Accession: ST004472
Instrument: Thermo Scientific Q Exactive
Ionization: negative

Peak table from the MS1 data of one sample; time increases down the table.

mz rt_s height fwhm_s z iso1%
816.530 203 9.3e5 22 - -
816.575 203 5.1e5 17 - -
868.605 203 3.2e5 18 1 48
582.377 204 4.7e5 9 1 32
602.346 204 3.4e5 8 1 33
558.333 204 3.4e5 8 1 28
792.531 204 3.1e5 23 1 53
530.301 204 2.7e5 8 - -
866.588 204 2.7e5 16 - -
578.301 204 2.2e5 8 1 32
842.585 204 1.9e5 17 1 31
313.099 204 1.6e5 15 - -
578.346 204 1.4e5 8 - -
555.349 204 1.2e5 8 - -
844.561 204 1.8e5 22 - -
554.346 205 4.1e5 8 - -
817.578 205 2.4e5 20 - -
162.839 205 1.3e5 3 - -
160.842 205 1.3e5 4 - -
128.080 205 1.2e5 14 - -
500.278 208 1.5e5 15 1 28
218.103 209 2.0e5 15 - -
464.301 209 1.9e5 15 - -
108.996 209 1.7e5 36 - -
265.037 210 2.3e5 20 - -
150.056 210 2.0e5 24 - -
233.002 210 1.4e5 15 - -
241.073 211 2.9e5 7 - -
86.025 212 1.6e5 183 - -
225.026 212 1.1e5 23 - -
95.025 212 6.0e5 39 1 5
293.028 212 1.4e5 15 - -
204.043 212 1.3e5 20 - -
168.066 213 5.8e5 23 - -
128.999 217 2.6e5 35 - -
130.996 217 1.7e5 32 - -
330.919 217 1.8e5 20 1 24
87.045 220 5.1e5 218 - -
292.622 222 1.5e5 15 2 35
153.981 223 2.1e5 58 - -
286.622 224 1.4e5 15 - -
157.997 225 1.2e5 5 - -
119.976 225 2.6e5 63 - -
158.126 225 1.2e5 6 - -
280.116 226 1.9e5 20 - -
278.606 226 1.2e5 25 - -
138.875 227 1.1e5 39 - -
279.614 228 7.2e5 18 - -
158.124 228 1.2e5 5 - -
186.103 233 5.8e5 143 - -
130.066 233 2.8e5 32 - -
145.048 233 2.2e5 32 - -
280.622 234 1.8e5 17 2 36
248.080 235 3.3e5 14 2 26
221.104 235 1.4e5 41 - -
158.126 236 1.2e5 4 1 14
135.045 236 4.0e5 96 - -
135.971 236 3.0e5 62 - -
268.930 238 1.1e5 21 - -
270.928 239 1.1e5 21 - -
160.040 241 1.4e5 34 - -
241.217 241 1.2e5 16 1 20
447.134 241 1.5e5 8 1 20
83.025 242 4.1e5 37 - -
227.201 242 3.2e5 16 1 16
112.985 243 1.3e5 95 - -
208.986 244 2.0e5 25 - -
195.139 244 1.1e5 9 - -
329.152 246 7.2e5 10 1 18
236.105 246 2.3e5 11 1 18
221.154 246 1.7e5 13 - -
161.009 247 5.9e5 25 - -
199.170 248 4.3e5 18 1 15
531.299 248 1.1e5 15 - -
295.609 249 3.3e5 16 - -
159.030 249 2.5e5 17 1 9
225.994 249 1.5e5 13 - -
223.997 250 4.6e5 13 - -
242.122 250 1.7e5 7 1 20
190.014 251 2.3e5 22 - -
244.137 251 1.6e5 7 1 15
250.993 252 3.4e5 22 1 10
264.008 252 1.7e5 23 - -
171.139 252 5.0e5 16 1 11
172.040 253 4.6e5 14 1 10
155.108 253 3.3e5 6 1 11
235.181 253 1.2e5 9 1 20
101.024 254 9.0e5 17 - -
287.612 254 1.5e5 19 - -
107.050 254 1.5e5 10 - -
153.092 254 1.2e5 6 - -
106.041 255 1.6e5 11 - -
417.231 255 1.6e5 9 1 26
145.040 255 1.1e5 17 - -
148.040 255 4.2e5 134 - -
179.035 255 3.9e5 9 1 14
177.040 255 2.8e5 11 1 8
202.090 256 3.9e5 7 1 9
192.049 256 2.3e5 7 1 11
200.050 256 1.2e5 11 - -
369.068 256 1.1e5 7 - -
333.091 257 3.7e5 8 1 18
183.066 257 1.8e5 26 - -
555.272 257 9.6e5 7 1 29
509.289 257 1.1e5 6 - -
507.272 258 3.1e5 6 1 28
381.192 258 2.1e5 7 1 23
345.087 258 1.1e5 10 - -
554.316 258 1.1e5 6 - -
129.092 258 4.9e5 9 1 9
265.075 258 6.7e5 7 1 9
267.090 258 4.7e5 6 1 8
255.052 258 3.1e5 5 - -
358.296 259 1.7e5 4 1 24
171.102 259 1.1e5 45 - -
334.252 259 3.1e5 4 1 22
764.522 259 1.8e5 4 1 52
215.015 259 1.8e5 9 - -
762.507 260 4.5e5 4 1 47
738.507 260 2.9e5 4 1 47
766.538 260 1.2e5 4 1 44
888.530 260 1.1e5 4 1 51
261.034 261 1.5e5 4 - -
192.066 261 1.2e5 11 - -
864.531 261 3.0e5 5 1 54
888.575 261 1.9e5 5 1 51
426.185 261 1.4e5 5 1 27
868.560 262 1.6e5 7 1 51
892.605 262 1.1e5 7 1 54
864.575 263 7.5e5 7 1 54
844.564 263 4.5e5 8 1 51
868.606 263 3.3e5 8 1 52
843.535 263 1.8e5 5 - -
147.066 263 1.6e5 17 - -
817.534 265 8.9e5 8 1 77
277.123 265 1.2e5 8 - -
814.516 265 1.9e5 7 - -
313.099 266 2.6e5 7 1 13
838.560 266 1.4e5 7 - -
816.575 268 6.1e5 8 1 52
790.516 268 1.1e5 6 - -
96.970 269 1.9e5 51 - -
121.040 269 3.1e5 17 1 7
792.531 270 8.8e5 8 1 46
255.985 272 1.3e5 29 - -
105.989 280 1.2e5 134 - -
208.934 289 1.8e5 96 - -
219.175 290 1.5e5 114 - -
118.001 291 2.3e5 214 - -
332.059 293 1.9e5 45 1 13
226.004 309 1.3e5 161 - -
169.007 311 1.9e5 176 - -
224.007 311 2.6e5 172 - -
222.010 312 2.0e5 173 - -
116.004 315 3.5e5 215 - -
179.038 317 3.0e5 3 - -
179.038 320 2.9e5 5 - -
179.038 325 2.7e5 9 - -
179.038 333 2.5e5 60 - -
330.919 337 1.1e5 138 1 31
295.609 366 2.7e5 75 - -
153.981 373 1.8e5 64 - -
106.041 378 1.1e5 3 - -
138.056 392 2.8e5 86 - -
151.059 395 1.4e5 69 - -
598.492 398 1.1e5 8 - -
166.051 404 4.6e5 87 - -
206.040 404 4.2e5 86 - -
122.061 405 2.2e5 73 - -
205.046 405 1.1e5 65 - -
765.337 413 1.1e5 5 - -
294.179 417 6.3e5 15 1 12
331.149 419 3.5e5 16 1 22
221.154 419 2.1e5 15 - -
220.146 419 1.1e5 13 - -
236.105 420 3.0e5 15 - -
676.999 420 1.2e5 3 - -
481.322 424 1.4e5 18 - -
333.477 425 1.1e5 26 - -
118.041 425 1.2e5 59 - -
149.024 425 1.2e5 21 - -
697.995 425 1.1e5 28 - -
641.663 427 1.1e5 7 - -
286.604 429 4.9e5 5 - -
592.225 430 1.6e5 4 - -
254.623 430 1.3e5 4 - -
83.025 430 3.0e5 12 - -
294.601 430 2.8e5 5 - -
265.075 430 2.1e5 7 - -
183.060 430 1.3e5 54 - -
410.651 430 1.1e5 12 - -
461.249 430 6.3e5 3 2 46
328.162 430 5.4e5 4 2 49
241.030 430 2.4e5 9 - -
335.152 430 2.1e5 4 - -
200.050 430 1.5e5 7 - -
294.619 430 1.3e5 3 - -
243.027 430 1.2e5 4 - -
329.170 431 3.8e5 3 2 31
117.019 431 3.8e5 4 - -
